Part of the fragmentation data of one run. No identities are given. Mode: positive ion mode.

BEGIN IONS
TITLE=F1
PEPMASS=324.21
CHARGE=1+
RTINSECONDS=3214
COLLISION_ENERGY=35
212.17 30
268.24 999
END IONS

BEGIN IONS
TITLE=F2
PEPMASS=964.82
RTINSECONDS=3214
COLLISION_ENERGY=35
748.17 551
863.16 999
END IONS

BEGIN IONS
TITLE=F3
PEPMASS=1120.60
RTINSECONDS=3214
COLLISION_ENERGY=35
639.22 331
715.61 514
1103.36 999
1118.66 892
END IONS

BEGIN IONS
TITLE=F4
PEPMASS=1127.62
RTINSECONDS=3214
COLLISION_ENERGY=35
939.67 175
1080.75 999
1127.40 398
END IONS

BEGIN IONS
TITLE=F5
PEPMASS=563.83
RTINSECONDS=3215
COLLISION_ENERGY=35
255.20 289
313.23 136
544.91 999
545.77 446
546.76 123
END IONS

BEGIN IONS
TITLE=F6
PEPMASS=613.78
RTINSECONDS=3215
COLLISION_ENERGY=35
338.62 439
361.31 207
542.54 946
559.90 170
578.11 771
595.63 364
596.61 266
597.71 999
END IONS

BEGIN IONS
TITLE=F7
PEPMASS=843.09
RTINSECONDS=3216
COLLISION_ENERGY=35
712.84 999
END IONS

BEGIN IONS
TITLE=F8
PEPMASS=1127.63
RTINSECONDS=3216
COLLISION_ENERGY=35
423.28 526
726.99 144
893.68 999
1043.64 786
END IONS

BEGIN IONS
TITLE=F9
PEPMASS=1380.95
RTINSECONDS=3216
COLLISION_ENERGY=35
843.76 458
1366.11 999
END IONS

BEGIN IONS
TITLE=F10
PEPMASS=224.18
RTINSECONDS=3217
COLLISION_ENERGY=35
80.98 31
182.88 999
200.97 21
207.03 512
END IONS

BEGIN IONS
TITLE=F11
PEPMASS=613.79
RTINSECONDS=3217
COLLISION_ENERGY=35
349.61 724
569.01 763
595.15 999
END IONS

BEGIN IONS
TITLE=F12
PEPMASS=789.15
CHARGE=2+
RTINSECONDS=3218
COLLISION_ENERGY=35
626.23 952
1467.93 999
END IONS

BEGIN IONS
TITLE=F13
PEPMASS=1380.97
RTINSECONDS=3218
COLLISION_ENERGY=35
404.22 316
834.29 999
958.89 443
END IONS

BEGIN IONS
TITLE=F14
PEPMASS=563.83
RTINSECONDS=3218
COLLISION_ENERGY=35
283.37 115
312.87 167
329.89 210
332.04 301
334.53 259
429.72 449
436.17 160
459.11 207
463.98 513
475.14 154
495.48 999
504.98 232
517.08 435
520.35 355
527.13 646
545.37 239
547.40 348
END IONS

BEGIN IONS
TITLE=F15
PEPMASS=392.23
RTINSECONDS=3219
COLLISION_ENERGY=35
124.95 321
149.03 312
166.95 999
167.83 97
199.16 126
203.13 70
219.05 161
277.75 260
278.75 270
279.95 87
325.21 197
329.40 272
374.36 234
END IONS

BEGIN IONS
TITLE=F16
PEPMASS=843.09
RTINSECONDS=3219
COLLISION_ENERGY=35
395.15 988
627.54 999
782.23 565
END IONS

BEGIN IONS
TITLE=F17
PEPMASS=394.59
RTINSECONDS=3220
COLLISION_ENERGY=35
148.91 92
177.17 156
218.97 168
281.26 100
289.32 193
291.53 100
307.24 482
311.03 380
344.92 55
349.54 754
350.27 170
376.39 356
377.39 999
END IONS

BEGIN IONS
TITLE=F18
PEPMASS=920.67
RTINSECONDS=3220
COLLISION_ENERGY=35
903.38 999
END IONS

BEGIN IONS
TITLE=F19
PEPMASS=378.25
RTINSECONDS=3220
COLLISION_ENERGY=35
121.25 88
144.97 101
153.99 205
192.97 101
227.46 90
245.08 252
267.03 159
289.12 131
291.19 111
301.06 368
314.52 103
315.21 167
316.09 259
333.25 185
336.89 141
343.15 253
361.11 999
362.95 112
END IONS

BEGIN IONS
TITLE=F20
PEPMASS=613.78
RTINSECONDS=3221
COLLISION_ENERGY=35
333.82 999
510.23 410
562.79 425
567.09 340
END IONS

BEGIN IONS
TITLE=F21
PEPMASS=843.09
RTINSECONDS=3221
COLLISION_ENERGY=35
699.22 287
784.66 188
825.17 401
842.77 999
END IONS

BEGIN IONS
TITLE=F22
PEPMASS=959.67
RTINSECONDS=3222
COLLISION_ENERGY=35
889.90 999
END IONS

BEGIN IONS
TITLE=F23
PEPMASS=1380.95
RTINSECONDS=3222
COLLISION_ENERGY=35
835.65 250
854.02 160
1133.49 999
END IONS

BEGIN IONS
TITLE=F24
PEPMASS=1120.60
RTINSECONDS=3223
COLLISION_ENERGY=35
388.37 411
746.48 846
1065.01 999
END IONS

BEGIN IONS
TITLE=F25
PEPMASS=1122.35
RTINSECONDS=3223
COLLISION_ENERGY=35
555.10 130
594.85 56
666.32 102
778.22 243
878.05 208
890.18 298
974.78 216
990.15 999
1122.17 554
END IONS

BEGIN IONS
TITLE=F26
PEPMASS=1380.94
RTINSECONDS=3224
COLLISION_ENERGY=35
1230.16 999
1320.12 602
END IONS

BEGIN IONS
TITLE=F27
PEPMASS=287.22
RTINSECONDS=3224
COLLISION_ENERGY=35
111.02 226
177.41 309
178.22 325
198.79 387
245.77 514
251.06 620
257.81 283
268.95 999
269.97 748
END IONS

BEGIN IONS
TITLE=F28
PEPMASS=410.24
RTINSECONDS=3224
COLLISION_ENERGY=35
322.20 999
365.33 738
END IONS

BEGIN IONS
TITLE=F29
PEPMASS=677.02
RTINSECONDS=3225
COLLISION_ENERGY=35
499.91 936
559.05 999
639.07 673
659.29 878
END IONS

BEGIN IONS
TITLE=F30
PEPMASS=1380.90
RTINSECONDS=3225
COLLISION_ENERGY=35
1242.42 999
END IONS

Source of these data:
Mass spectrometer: LTQ-FT (Thermo Fisher Scientific)
Run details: a blank or control run
Dataset: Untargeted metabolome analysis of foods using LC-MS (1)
